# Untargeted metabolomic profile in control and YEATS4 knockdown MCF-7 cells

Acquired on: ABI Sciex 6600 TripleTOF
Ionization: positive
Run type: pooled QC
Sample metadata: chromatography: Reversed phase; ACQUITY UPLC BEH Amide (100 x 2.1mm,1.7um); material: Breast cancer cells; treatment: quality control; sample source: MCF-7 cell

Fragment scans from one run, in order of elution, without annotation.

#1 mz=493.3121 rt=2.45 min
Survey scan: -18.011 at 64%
mz|Height
55.035|14
86.095|14
87.982|14
93.062|14
95.066|14
109.079|14
135.123|27
136.067|27
155.019|27
163.153|27
265.261|27
339.306|100
435.350|27
475.352|41

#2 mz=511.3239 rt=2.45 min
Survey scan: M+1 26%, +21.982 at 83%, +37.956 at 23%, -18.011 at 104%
mz|Height
45.993|5
66.017|5
78.053|5
81.069|5
83.086|5
85.098|5
95.088|10
123.122|10
155.022|10
184.089|10
265.266|10
312.666|10
339.298|100
475.303|15

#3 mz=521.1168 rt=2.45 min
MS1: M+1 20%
mz|Height
136.065|100

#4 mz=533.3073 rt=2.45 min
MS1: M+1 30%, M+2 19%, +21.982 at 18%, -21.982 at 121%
mz|Height
48.037|14
70.005|14
89.063|28
94.071|14
136.067|100
143.017|28
144.023|14
153.873|14
177.000|28
195.010|56
269.058|28
339.309|28
441.270|28
515.295|28

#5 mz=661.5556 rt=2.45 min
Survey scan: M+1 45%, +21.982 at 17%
mz|Height
137.988|6
184.079|100
533.309|9

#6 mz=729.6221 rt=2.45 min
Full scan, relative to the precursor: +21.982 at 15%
mz|Height
184.079|100
729.626|29

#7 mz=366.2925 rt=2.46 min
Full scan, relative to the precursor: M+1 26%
mz|Height
44.050|33
51.916|33
65.034|33
107.976|33
136.069|100
207.198|33
247.140|33
248.742|29
251.001|29
259.873|67
269.953|33
280.814|33
293.145|33
303.797|33

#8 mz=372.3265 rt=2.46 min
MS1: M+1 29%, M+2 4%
mz|Height
60.082|13
85.032|100
211.214|5
313.241|7
372.323|18

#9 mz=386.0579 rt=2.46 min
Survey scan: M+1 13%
mz|Height
85.030|34
133.045|5
136.065|100
144.114|5
313.253|7
372.312|12

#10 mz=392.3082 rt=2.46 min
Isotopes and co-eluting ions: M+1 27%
mz|Height
44.050|100
69.069|9
85.030|9
86.099|26
104.112|17
136.062|34
142.029|17
147.093|9
149.029|60
162.952|17
264.282|17
362.783|17
371.786|17
372.280|17

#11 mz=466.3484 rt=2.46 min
mz|Height
40.012|14
44.050|28
63.981|14
104.115|28
106.978|14
136.067|28
152.893|14
161.102|14
210.190|28
294.321|42
312.341|28
331.219|42
460.228|28
466.353|100

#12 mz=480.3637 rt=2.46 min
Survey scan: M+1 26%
mz|Height
40.051|3
48.069|3
60.087|6
71.077|3
85.032|3
86.098|9
103.933|3
104.109|26
181.032|6
184.081|9
240.108|6
308.338|6
462.344|6
480.363|100

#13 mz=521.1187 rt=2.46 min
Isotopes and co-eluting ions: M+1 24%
mz|Height
136.065|100
480.366|5

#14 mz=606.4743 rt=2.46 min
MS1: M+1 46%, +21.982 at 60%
mz|Height
52.955|6
59.029|6
86.098|6
104.109|28
111.943|6
134.100|6
136.064|38
184.079|100
236.956|6
243.870|6
447.364|11
563.589|11
588.477|11
606.466|98

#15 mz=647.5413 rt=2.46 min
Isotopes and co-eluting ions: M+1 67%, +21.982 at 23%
mz|Height
79.963|5
86.099|9
129.843|5
136.065|14
137.069|9
184.079|100
185.026|5
310.701|5
340.306|5
347.198|5
363.334|5
438.891|5
440.379|5
606.473|19

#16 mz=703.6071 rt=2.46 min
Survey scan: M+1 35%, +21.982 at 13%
mz|Height
184.081|100
703.608|16

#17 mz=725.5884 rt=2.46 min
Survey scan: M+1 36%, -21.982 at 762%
mz|Height
86.099|3
184.079|65
542.510|7
666.508|30
685.589|3
703.597|25
725.589|100

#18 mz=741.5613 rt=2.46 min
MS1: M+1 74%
mz|Height
503.301|5
542.510|6
666.512|39
682.483|32
725.585|100
741.560|86

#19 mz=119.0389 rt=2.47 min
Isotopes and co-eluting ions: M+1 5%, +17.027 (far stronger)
mz|Height
40.019|12
41.041|12
42.034|24
43.018|24
43.921|10
53.997|12
58.062|12
59.052|36
65.019|100
67.031|24
77.014|12
92.029|48
103.881|12
119.041|36

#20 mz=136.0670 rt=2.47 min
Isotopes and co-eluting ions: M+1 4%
mz|Height
67.031|5
92.027|15
94.044|7
119.039|100
136.065|32

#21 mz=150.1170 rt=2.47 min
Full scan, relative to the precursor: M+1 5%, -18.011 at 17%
mz|Height
70.068|12
92.028|14
94.042|5
109.054|5
119.039|100
136.065|28

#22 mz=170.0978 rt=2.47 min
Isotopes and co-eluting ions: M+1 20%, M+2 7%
mz|Height
56.051|8
82.053|6
83.062|54
93.047|24
110.075|100

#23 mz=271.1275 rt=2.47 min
mz|Height
83.060|8
93.051|6
110.075|36
136.064|100

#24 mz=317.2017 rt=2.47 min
mz|Height
85.012|15
93.074|15
95.089|15
97.012|30
119.090|30
136.067|53
147.083|47
196.180|100
211.118|23
226.170|23
237.140|23
254.164|85
272.179|30
300.170|38

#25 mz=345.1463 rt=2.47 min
mz|Height
98.993|8
116.056|8
136.064|100
196.170|8
210.090|73
224.217|16
254.162|8
272.126|8
282.200|16
300.175|8
328.207|12

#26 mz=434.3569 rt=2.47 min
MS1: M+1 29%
mz|Height
60.082|7
86.099|25
125.002|35
166.068|2
184.077|21
434.354|100

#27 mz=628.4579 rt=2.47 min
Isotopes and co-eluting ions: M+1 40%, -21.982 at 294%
mz|Height
86.098|9
104.109|18
125.003|15
184.079|30
434.357|100
569.386|17
610.443|6

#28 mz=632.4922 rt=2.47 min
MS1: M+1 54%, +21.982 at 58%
mz|Height
104.108|40
136.065|32
148.039|8
184.079|73
186.121|8
240.151|8
277.817|8
294.027|8
331.219|8
343.211|8
569.376|16
614.498|16
628.470|16
632.496|100

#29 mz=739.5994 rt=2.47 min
mz|Height
86.099|7
162.966|7
397.653|7
444.230|11
503.313|11
556.478|15
598.529|15
632.517|7
680.477|100
725.585|7

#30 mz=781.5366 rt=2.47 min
mz|Height
114.048|7
142.944|7
146.986|22
184.081|74
262.057|37
556.485|15
598.508|22
664.485|15
680.469|39
722.503|22
723.584|68
739.545|100
763.574|15
764.467|15

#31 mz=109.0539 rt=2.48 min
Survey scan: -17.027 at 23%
mz|Height
41.042|100
41.980|86
43.032|100
43.946|86
44.054|86
44.944|86
48.048|86
50.002|86
55.033|100
59.993|100
66.944|100
79.944|100
81.046|100
82.050|100

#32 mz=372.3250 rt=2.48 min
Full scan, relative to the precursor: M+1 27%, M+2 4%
mz|Height
60.082|7
85.030|100
211.212|6
313.251|10
372.321|19

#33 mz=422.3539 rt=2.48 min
mz|Height
47.015|5
54.972|5
60.083|10
71.074|5
85.032|26
86.099|20
125.003|46
136.065|15
184.079|26
304.949|10
313.248|15
362.769|10
372.331|20
422.359|100

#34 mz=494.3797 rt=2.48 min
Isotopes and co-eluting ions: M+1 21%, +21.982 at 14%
mz|Height
42.034|5
44.050|44
84.082|5
97.082|5
104.109|15
136.062|10
155.009|10
184.076|15
322.353|63
340.371|39
420.334|10
422.353|20
476.371|20
494.377|100

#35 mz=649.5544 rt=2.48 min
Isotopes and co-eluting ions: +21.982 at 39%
mz|Height
86.099|7
184.081|100
186.081|7
240.105|7
508.396|70
517.921|7
649.547|24

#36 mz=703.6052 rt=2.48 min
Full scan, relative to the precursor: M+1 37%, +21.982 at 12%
mz|Height
184.079|100
703.601|16

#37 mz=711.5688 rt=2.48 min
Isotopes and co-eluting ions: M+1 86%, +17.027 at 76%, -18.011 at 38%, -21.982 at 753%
mz|Height
184.079|100
703.605|40
711.572|6

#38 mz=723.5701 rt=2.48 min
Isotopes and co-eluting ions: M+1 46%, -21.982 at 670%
mz|Height
86.098|3
540.486|6
652.495|2
664.496|29
711.575|3
723.573|100

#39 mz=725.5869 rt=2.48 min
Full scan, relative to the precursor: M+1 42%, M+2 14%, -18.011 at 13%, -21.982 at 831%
mz|Height
86.098|2
542.504|5
664.500|3
666.512|28
723.573|15
725.582|100

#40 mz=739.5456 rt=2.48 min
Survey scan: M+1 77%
mz|Height
542.507|4
666.505|29
680.481|13
725.589|100
739.545|39

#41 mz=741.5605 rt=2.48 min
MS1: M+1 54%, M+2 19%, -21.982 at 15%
mz|Height
86.103|4
162.961|3
184.072|2
444.240|3
503.314|5
558.486|3
600.515|3
680.455|5
682.476|35
687.663|2
739.534|13
741.557|100

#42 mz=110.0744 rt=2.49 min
mz|Height
42.035|43
43.019|43
44.026|43
47.044|43
54.034|50
56.051|50
66.032|50
69.046|100
80.054|50
81.044|50
82.055|50
83.067|100
87.993|50
93.051|50

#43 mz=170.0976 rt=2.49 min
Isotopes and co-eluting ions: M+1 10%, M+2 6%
mz|Height
56.051|6
82.055|8
83.062|69
93.047|36
110.075|100

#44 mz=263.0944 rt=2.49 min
mz|Height
58.999|19
83.064|19
86.010|48
93.051|13
100.026|19
110.073|55
118.066|19
130.069|19
132.014|100
136.069|13
144.087|19
158.082|19
174.038|56
176.056|32

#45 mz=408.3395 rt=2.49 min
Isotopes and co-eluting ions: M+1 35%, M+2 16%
mz|Height
45.900|2
60.083|7
71.071|3
86.096|39
125.000|28
130.068|3
132.087|3
136.067|7
166.067|3
184.079|33
242.085|3
273.015|3
273.933|3
408.334|100

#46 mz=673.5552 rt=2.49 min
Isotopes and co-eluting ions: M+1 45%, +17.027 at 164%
mz|Height
184.079|100
408.340|5

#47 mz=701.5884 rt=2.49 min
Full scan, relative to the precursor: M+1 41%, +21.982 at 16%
mz|Height
184.079|100
701.590|15

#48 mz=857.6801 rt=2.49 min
mz|Height
184.081|100
701.590|37

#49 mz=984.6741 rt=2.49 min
mz|Height
133.165|15
184.085|15
194.790|8
200.851|8
209.254|8
322.784|15
446.271|15
473.978|15
718.222|15
723.569|15
725.582|58
736.724|15
857.743|61
984.678|100

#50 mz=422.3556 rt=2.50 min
mz|Height
60.081|9
70.064|9
71.074|9
86.098|26
115.899|9
121.905|9
125.002|26
136.069|18
159.033|9
177.096|9
179.120|9
184.078|35
263.137|18
422.354|100

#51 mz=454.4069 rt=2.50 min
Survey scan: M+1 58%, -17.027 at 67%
mz|Height
46.955|8
60.082|16
85.030|68
101.941|8
111.096|8
125.008|16
136.067|8
161.072|8
243.967|16
283.032|16
323.264|24
422.365|24
436.346|48
454.410|100

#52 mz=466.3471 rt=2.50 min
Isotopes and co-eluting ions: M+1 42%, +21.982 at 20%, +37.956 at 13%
mz|Height
44.051|15
85.107|5
104.108|24
136.064|19
181.032|15
184.080|15
240.108|19
294.329|24
312.346|10
314.182|10
331.214|10
448.340|10
454.359|15
466.348|100

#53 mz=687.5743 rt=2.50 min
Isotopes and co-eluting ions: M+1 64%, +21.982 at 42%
mz|Height
184.080|100
466.345|9

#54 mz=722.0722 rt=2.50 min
mz|Height
51.941|9
62.989|9
89.926|9
104.104|9
127.002|9
135.143|9
151.159|9
155.980|9
184.081|50
208.144|9
232.189|9
687.594|18
692.541|18
722.070|100

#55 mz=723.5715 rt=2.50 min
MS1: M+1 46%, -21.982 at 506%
mz|Height
86.099|4
540.500|6
664.493|27
723.574|100

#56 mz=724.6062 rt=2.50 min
mz|Height
86.100|12
540.497|17
541.503|29
542.508|8
664.497|76
665.501|100
666.498|6

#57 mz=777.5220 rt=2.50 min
mz|Height
184.080|4
542.508|6
666.505|33
725.586|100
777.525|17

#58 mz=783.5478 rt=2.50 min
mz|Height
184.076|50
185.078|4
262.058|8
666.509|14
698.549|5
723.574|17
724.523|4
725.586|100
777.521|5

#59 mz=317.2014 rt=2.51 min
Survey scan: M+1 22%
mz|Height
74.007|26
76.026|26
81.073|38
87.026|26
97.015|26
119.093|26
122.033|26
132.017|38
137.046|26
147.083|51
196.178|100
237.145|51
254.167|64
272.180|51

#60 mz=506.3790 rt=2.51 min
mz|Height
60.080|8
86.102|8
104.110|12
125.007|4
136.069|4
162.990|4
172.905|8
184.078|8
196.182|8
240.112|12
254.160|8
272.173|8
497.808|8
506.383|100

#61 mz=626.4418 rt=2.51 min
mz|Height
104.110|68
108.054|10
120.999|10
138.905|10
159.043|10
161.949|10
173.907|10
184.076|100
188.235|10
197.163|10
205.907|10
506.368|31
608.438|31
626.446|98

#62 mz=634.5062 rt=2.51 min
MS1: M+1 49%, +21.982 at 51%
mz|Height
56.073|3
89.037|3
104.111|25
184.081|39
185.067|3
200.011|3
221.136|3
236.297|3
252.210|3
257.854|3
616.490|11
626.446|14
632.561|6
634.503|100

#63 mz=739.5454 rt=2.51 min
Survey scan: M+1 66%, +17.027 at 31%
mz|Height
40.931|2
86.100|3
104.111|2
162.966|3
184.078|45
503.317|2
548.525|2
556.472|6
597.506|2
598.537|3
612.490|2
680.474|41
689.585|15
739.542|100

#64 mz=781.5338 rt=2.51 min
mz|Height
184.076|29
262.062|100
263.060|7
514.486|7
598.506|7
617.258|7
664.511|7
680.478|34
681.479|7
721.368|7
721.511|7
722.501|23
723.559|95
739.542|81

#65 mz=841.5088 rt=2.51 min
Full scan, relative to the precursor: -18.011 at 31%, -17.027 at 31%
mz|Height
184.078|28
208.170|10
262.060|15
310.947|10
471.339|10
579.623|10
598.502|10
664.504|10
695.547|10
714.683|10
723.570|55
725.583|100
781.587|63
782.601|15

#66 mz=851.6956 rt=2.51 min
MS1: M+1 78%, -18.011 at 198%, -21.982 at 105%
mz|Height
81.107|5
165.846|5
184.080|48
202.090|5
206.087|5
345.167|5
410.168|5
457.486|5
582.605|5
723.574|7
725.590|12
726.594|7
792.619|12
851.704|100

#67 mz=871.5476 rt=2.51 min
mz|Height
50.992|29
124.048|29
184.085|29
293.745|29
309.689|29
393.321|29
395.895|29
458.975|29
697.550|71
723.578|57
725.590|100
755.503|43
812.581|43
851.717|88

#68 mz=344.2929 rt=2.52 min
mz|Height
41.043|20
41.930|20
52.033|20
55.058|20
60.082|20
72.080|20
85.032|100
89.067|20
98.990|40
185.172|40
241.248|100
295.352|40
327.094|40
344.295|60

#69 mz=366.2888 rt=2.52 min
mz|Height
44.051|100
56.966|13
85.025|13
91.013|13
101.063|26
123.053|13
136.067|26
145.155|13
148.966|13
150.985|13
188.057|13
226.773|13
231.077|13
240.236|13

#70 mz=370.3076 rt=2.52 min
mz|Height
60.081|8
85.029|100
370.306|18

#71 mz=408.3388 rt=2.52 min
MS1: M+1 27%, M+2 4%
mz|Height
45.058|2
60.083|10
85.030|2
86.096|39
125.002|47
136.066|3
166.070|4
184.080|44
408.334|100

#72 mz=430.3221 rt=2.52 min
mz|Height
53.045|5
60.083|5
70.933|5
85.034|10
86.099|34
98.985|5
125.005|36
131.938|5
137.059|5
138.070|5
184.078|14
371.251|83
408.343|100
430.328|10

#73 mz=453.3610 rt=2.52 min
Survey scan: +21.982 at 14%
mz|Height
43.960|6
50.051|6
59.912|6
81.959|6
114.095|12
136.066|29
137.066|12
169.048|12
209.171|18
322.267|29
340.268|18
371.270|12
430.328|12
435.348|100

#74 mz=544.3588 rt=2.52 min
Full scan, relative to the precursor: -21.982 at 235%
mz|Height
86.099|19
104.112|7
146.986|90
184.080|82
339.302|19
361.275|7
426.242|7
435.369|7
453.353|15
485.289|100
526.349|7
544.356|88

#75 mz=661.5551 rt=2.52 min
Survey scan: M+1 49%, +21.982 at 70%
mz|Height
184.078|100
354.292|5
485.292|8
544.356|11

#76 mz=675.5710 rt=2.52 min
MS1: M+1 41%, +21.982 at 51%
mz|Height
184.080|100
675.570|9

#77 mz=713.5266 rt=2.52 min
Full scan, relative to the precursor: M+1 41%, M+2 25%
mz|Height
184.080|100
654.450|31
675.570|21
713.523|39

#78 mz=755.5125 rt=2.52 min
mz|Height
86.096|8
146.983|16
184.082|12
262.065|8
321.975|8
514.477|8
572.496|16
638.492|16
654.457|35
695.558|16
696.485|54
697.561|91
713.531|100
725.571|12

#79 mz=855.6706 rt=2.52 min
mz|Height
160.867|3
180.016|3
181.802|3
184.082|11
246.942|5
527.455|5
572.510|5
672.608|5
696.496|5
697.550|24
725.609|5
755.585|34
796.596|21
855.675|100

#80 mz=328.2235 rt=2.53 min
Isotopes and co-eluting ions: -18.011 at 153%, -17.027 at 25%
mz|Height
59.915|50
98.986|50
136.067|50
138.065|50
194.128|50
198.080|50
236.137|100
240.908|50
241.119|50
241.737|50
244.259|50
245.182|50
254.153|75
271.902|50

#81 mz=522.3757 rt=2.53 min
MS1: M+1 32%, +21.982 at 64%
mz|Height
184.078|100
522.380|4

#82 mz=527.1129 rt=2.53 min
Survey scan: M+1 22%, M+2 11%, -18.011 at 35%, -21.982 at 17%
mz|Height
116.096|10
136.064|40
137.071|10
143.944|10
150.181|10
150.979|10
172.193|10
184.082|100
185.076|10
198.987|10
223.009|30
283.035|50
395.071|50
522.377|20

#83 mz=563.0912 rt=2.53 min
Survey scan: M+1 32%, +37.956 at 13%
mz|Height
136.071|5
150.993|5
211.010|14
223.011|18
263.019|9
283.030|42
301.057|9
319.011|33
352.052|9
394.069|14
395.060|95
411.980|9
527.123|100
545.120|9

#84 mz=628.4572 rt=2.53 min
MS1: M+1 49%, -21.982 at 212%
mz|Height
60.084|16
104.110|100
123.021|8
126.039|8
157.809|8
180.885|8
184.078|31
251.004|16
267.064|16
319.021|16
395.060|31
478.579|16
569.390|76
610.485|16

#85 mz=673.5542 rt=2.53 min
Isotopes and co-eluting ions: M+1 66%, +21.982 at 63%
mz|Height
184.080|100
673.556|8

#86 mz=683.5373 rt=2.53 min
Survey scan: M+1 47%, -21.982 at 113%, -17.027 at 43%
mz|Height
51.912|5
102.140|5
104.102|5
123.042|5
160.153|5
177.954|5
184.076|57
221.090|9
255.156|9
474.205|9
500.481|9
624.461|61
673.567|25
683.531|100

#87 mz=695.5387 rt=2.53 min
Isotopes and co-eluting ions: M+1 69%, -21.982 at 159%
mz|Height
86.100|3
146.984|4
233.856|3
500.459|3
512.458|8
624.471|4
636.466|40
639.415|3
683.561|7
695.536|100

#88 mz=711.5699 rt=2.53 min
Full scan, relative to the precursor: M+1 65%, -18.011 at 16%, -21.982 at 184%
mz|Height
86.103|3
340.061|2
459.677|2
512.464|3
528.498|12
636.458|11
652.484|47
666.502|2
695.540|18
697.565|2
709.325|2
711.565|100

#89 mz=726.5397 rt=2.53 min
mz|Height
86.098|15
543.513|22
652.484|6
666.506|15
667.515|100
711.550|11

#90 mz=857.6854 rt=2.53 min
mz|Height
543.523|5
667.515|22
726.586|100
857.691|17

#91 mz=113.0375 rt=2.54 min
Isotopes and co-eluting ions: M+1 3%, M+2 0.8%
mz|Height
40.020|23
42.036|19
43.019|22
53.005|12
68.015|17
70.031|100
95.028|13
96.012|89
113.039|12
